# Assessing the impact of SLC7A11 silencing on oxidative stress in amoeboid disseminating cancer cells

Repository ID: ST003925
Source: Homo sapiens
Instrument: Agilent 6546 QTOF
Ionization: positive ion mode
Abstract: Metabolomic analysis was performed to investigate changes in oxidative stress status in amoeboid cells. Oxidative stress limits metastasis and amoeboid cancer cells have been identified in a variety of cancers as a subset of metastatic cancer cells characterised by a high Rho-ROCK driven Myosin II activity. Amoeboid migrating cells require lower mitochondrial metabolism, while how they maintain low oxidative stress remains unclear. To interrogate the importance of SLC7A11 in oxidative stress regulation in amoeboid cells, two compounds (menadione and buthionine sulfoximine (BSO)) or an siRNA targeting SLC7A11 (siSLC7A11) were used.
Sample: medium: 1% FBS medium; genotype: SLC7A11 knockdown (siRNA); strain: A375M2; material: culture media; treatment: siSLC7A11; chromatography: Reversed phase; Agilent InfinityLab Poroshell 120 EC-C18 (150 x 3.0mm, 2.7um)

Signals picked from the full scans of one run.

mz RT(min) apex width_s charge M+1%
451.190 17.74 9.1e3 6 1 28
423.195 17.76 9.4e3 7 1 27
539.205 17.78 2.3e4 6 1 35
315.154 17.78 1.2e4 7 1 27
310.233 17.78 1.2e4 7 1 22
342.370 17.78 9.1e3 8 - -
824.633 17.78 6.0e3 7 1 67
445.251 17.79 6.2e3 6 - -
682.350 17.81 7.1e3 6 1 64
407.164 17.84 1.1e4 7 1 26
105.953 17.84 5.5e3 81 - -
555.390 17.88 1.6e4 27 - -
556.383 17.88 6.3e3 38 - -
340.337 17.91 8.6e3 5 - -
339.334 17.93 2.2e4 6 - -
337.232 17.94 1.1e4 8 1 29
507.216 17.96 9.0e3 8 1 29
555.368 17.98 2.2e4 41 - -
555.382 17.98 1.6e4 16 - -
963.497 17.99 1.8e4 6 1 54
493.244 17.99 1.5e4 6 2 42
300.287 17.99 1.2e4 10 1 21
539.241 18.03 1.2e4 8 1 36
425.283 18.03 8.3e3 19 1 28
935.451 18.03 5.6e3 7 1 73
381.258 18.04 1.6e4 10 1 27
471.229 18.04 1.2e4 6 2 60
935.444 18.04 6.5e3 7 1 63
525.226 18.06 2.0e4 15 1 31
516.375 18.06 8.5e3 6 - -
520.248 18.08 1.2e4 6 1 45
268.298 18.08 5.7e3 7 - -
104.106 18.09 7.8e3 107 - -
451.169 18.11 1.3e4 6 1 27
495.216 18.14 2.6e4 7 1 33
303.154 18.14 9.5e3 12 1 25
601.248 18.19 2.3e4 6 1 36
167.069 18.23 2.6e4 8 1 14
337.102 18.23 2.0e4 6 1 26
147.079 18.23 1.0e4 7 - -
121.027 18.23 7.0e3 8 - -
149.058 18.23 6.8e3 8 - -
523.210 18.23 6.6e3 8 1 35
453.371 18.23 6.2e3 10 1 40
869.500 18.23 5.7e3 5 - -
853.512 18.24 1.7e4 7 1 69
282.277 18.24 1.4e4 29 - -
337.159 18.24 8.0e3 15 1 26
384.092 18.24 6.7e3 7 - -
323.156 18.26 1.9e4 6 1 23
339.175 18.26 1.5e4 18 1 28
839.282 18.26 1.5e4 7 1 51
321.237 18.28 6.3e3 30 - -
445.253 18.29 7.0e3 8 1 31
556.371 18.29 7.0e3 17 - -
599.233 18.29 7.0e3 6 - -
407.164 18.33 1.2e4 6 1 27
277.177 18.33 7.0e3 10 - -
221.115 18.33 6.6e3 6 - -
312.360 18.34 3.5e4 6 1 24
365.190 18.38 7.7e3 6 - -
389.169 18.38 5.8e3 8 - -
309.276 18.39 2.7e4 5 1 26
372.362 18.39 1.3e4 55 1 36
1083.781 18.39 6.9e3 28 - -
423.195 18.41 2.2e4 11 1 25
372.344 18.43 2.4e4 6 1 28
555.387 18.43 1.7e4 26 - -
251.234 18.43 5.7e3 35 - -
653.356 18.44 8.0e3 6 1 28
397.159 18.49 6.7e3 6 - -
223.110 18.51 6.0e3 5 - -
186.220 18.53 2.7e4 5 1 14
609.331 18.53 2.2e4 7 1 37
298.344 18.58 3.8e4 8 1 22
367.149 18.58 6.1e3 95 - -
353.133 18.61 1.2e4 5 - -
571.358 18.61 8.3e3 46 - -
591.454 18.61 6.1e3 76 - -
574.457 18.63 6.7e3 61 - -
927.663 18.64 8.1e3 49 - -
103.954 18.66 1.0e4 146 - -
209.152 18.66 9.9e3 7 1 21
416.370 18.68 2.7e4 5 1 28
1052.858 18.71 7.4e3 8 - -
226.949 18.73 9.8e3 117 - -
556.367 18.74 9.6e3 105 1 35
556.386 18.74 7.7e3 46 - -
413.263 18.78 1.5e4 62 - -
605.378 18.78 5.7e3 43 - -
381.143 18.79 6.4e3 6 - -
879.515 18.81 8.7e3 6 1 54
442.385 18.81 7.6e3 5 - -
808.587 18.81 5.7e3 12 - -
365.112 18.83 2.2e4 6 1 31
323.120 18.84 2.6e4 6 1 14
301.138 18.84 7.5e3 8 - -
149.022 18.86 9.3e3 7 - -
367.365 18.86 8.8e3 5 - -
388.386 18.86 5.9e3 8 - -
413.190 18.88 1.8e4 7 1 34
481.399 18.89 7.1e3 6 - -
547.247 18.89 6.7e3 5 - -
885.515 18.91 3.8e4 6 1 57
147.079 18.91 1.6e4 6 - -
901.508 18.91 7.2e3 7 1 47
333.312 18.91 6.2e3 45 - -
347.180 18.93 1.1e4 7 1 30
119.084 18.93 6.1e3 6 - -
369.381 18.94 9.3e3 15 1 27
498.303 18.96 9.5e3 6 - -
1052.857 18.98 7.8e3 7 - -
475.321 18.99 1.5e4 11 1 48
311.292 19.01 3.0e4 5 1 24
556.452 19.01 1.7e4 7 1 39
571.358 19.01 6.3e3 20 - -
431.295 19.03 3.8e4 8 1 27
459.352 19.04 9.5e3 6 - -
426.339 19.04 6.1e3 8 - -
200.199 19.06 6.9e3 7 - -
382.313 19.06 5.7e3 6 - -
343.243 19.08 3.8e4 8 1 26
560.466 19.08 6.6e3 46 - -
354.407 19.08 6.6e3 5 - -
299.217 19.09 2.1e4 8 1 19
1083.787 19.11 9.0e3 6 - -
400.375 19.15 3.9e4 5 1 33
351.175 19.15 1.2e4 15 1 29
439.226 19.15 9.4e3 13 1 27
556.377 19.16 8.5e3 9 - -
289.152 19.21 3.1e4 6 1 16
465.242 19.21 7.4e3 5 - -
319.222 19.23 1.5e4 11 1 32
497.217 19.23 5.9e3 4 - -
641.309 19.25 1.7e4 16 1 48
451.226 19.25 1.4e4 7 1 30
444.401 19.26 1.1e4 5 1 34
345.165 19.28 9.9e3 8 - -
431.312 19.28 7.9e3 6 - -
305.171 19.30 7.5e3 13 - -
241.121 19.31 1.7e4 6 1 25
213.125 19.31 1.4e4 6 1 21
273.146 19.31 1.3e4 6 1 27
351.133 19.33 2.0e4 6 1 31
243.133 19.33 1.6e4 7 1 19
865.535 19.33 1.2e4 6 1 62
143.084 19.38 9.4e3 10 - -
315.154 19.38 5.7e3 10 - -
199.110 19.40 1.1e4 8 - -
227.105 19.40 8.4e3 6 - -
445.310 19.40 6.5e3 21 - -
413.190 19.40 5.6e3 9 - -
584.483 19.45 1.4e4 5 1 31
587.544 19.45 7.5e3 50 - -
564.333 19.45 6.7e3 12 1 48
415.206 19.45 6.7e3 11 - -
235.167 19.46 3.9e4 7 1 21
539.440 19.46 5.6e3 14 - -
249.183 19.48 1.4e4 7 - -
189.126 19.48 1.1e4 7 - -
1052.861 19.48 6.8e3 12 - -
493.237 19.51 1.3e4 8 1 33
567.274 19.53 2.5e4 8 1 28
352.243 19.53 1.8e4 7 1 29
1085.789 19.53 7.4e3 19 - -
465.242 19.56 2.2e4 6 1 26
809.579 19.56 7.7e3 70 - -
235.131 19.58 1.7e4 8 - -
471.289 19.58 6.3e3 10 - -
577.201 19.58 6.2e3 6 - -
315.133 19.60 1.8e4 8 1 22
813.561 19.60 1.1e4 10 1 66
179.105 19.60 8.2e3 8 - -
340.391 19.61 3.4e4 6 1 25
161.095 19.61 3.0e4 8 1 11
294.204 19.61 2.3e4 8 1 24
203.105 19.61 2.1e4 8 1 25
277.177 19.61 1.7e4 9 1 26
575.330 19.61 1.2e4 6 1 39
435.196 19.61 9.1e3 6 - -
322.235 19.61 6.6e3 9 - -
595.238 19.63 5.6e3 7 - -
607.239 19.65 1.8e4 6 1 40
704.515 19.65 5.8e3 41 - -
460.411 19.68 7.6e3 5 - -
621.371 19.68 5.7e3 61 - -
451.227 19.70 8.7e3 16 - -
801.489 19.70 7.6e3 6 - -
558.269 19.70 5.6e3 5 - -
757.465 19.73 9.0e3 6 1 50
479.258 19.76 1.5e4 6 1 26
437.190 19.76 1.1e4 6 1 27
458.283 19.76 8.8e3 5 - -
530.420 19.76 7.2e3 4 - -
399.234 19.78 1.2e4 6 - -
416.261 19.78 9.7e3 5 - -
713.440 19.80 1.2e4 6 1 36
497.211 19.80 9.3e3 6 - -
505.180 19.81 2.4e4 6 1 31
365.133 19.81 2.3e4 11 1 20
395.203 19.81 2.0e4 6 1 21
1019.603 19.81 1.7e4 6 1 55
526.272 19.81 1.4e4 6 1 27
225.110 19.81 9.4e3 5 - -
467.224 19.81 7.7e3 6 - -
512.282 19.81 7.6e3 7 - -
955.422 19.81 5.9e3 4 - -
669.413 19.85 1.2e4 6 - -
480.401 19.85 7.4e3 5 - -
519.409 19.86 1.5e4 5 - -
565.228 19.86 8.4e3 9 1 43
421.229 19.88 3.6e4 5 1 29
593.288 19.88 1.1e4 6 1 39
475.226 19.90 2.2e4 6 - -
625.389 19.90 1.6e4 6 1 41
445.253 19.90 8.9e3 7 1 34
1199.843 19.91 7.5e3 10 - -
585.356 19.91 6.5e3 34 - -
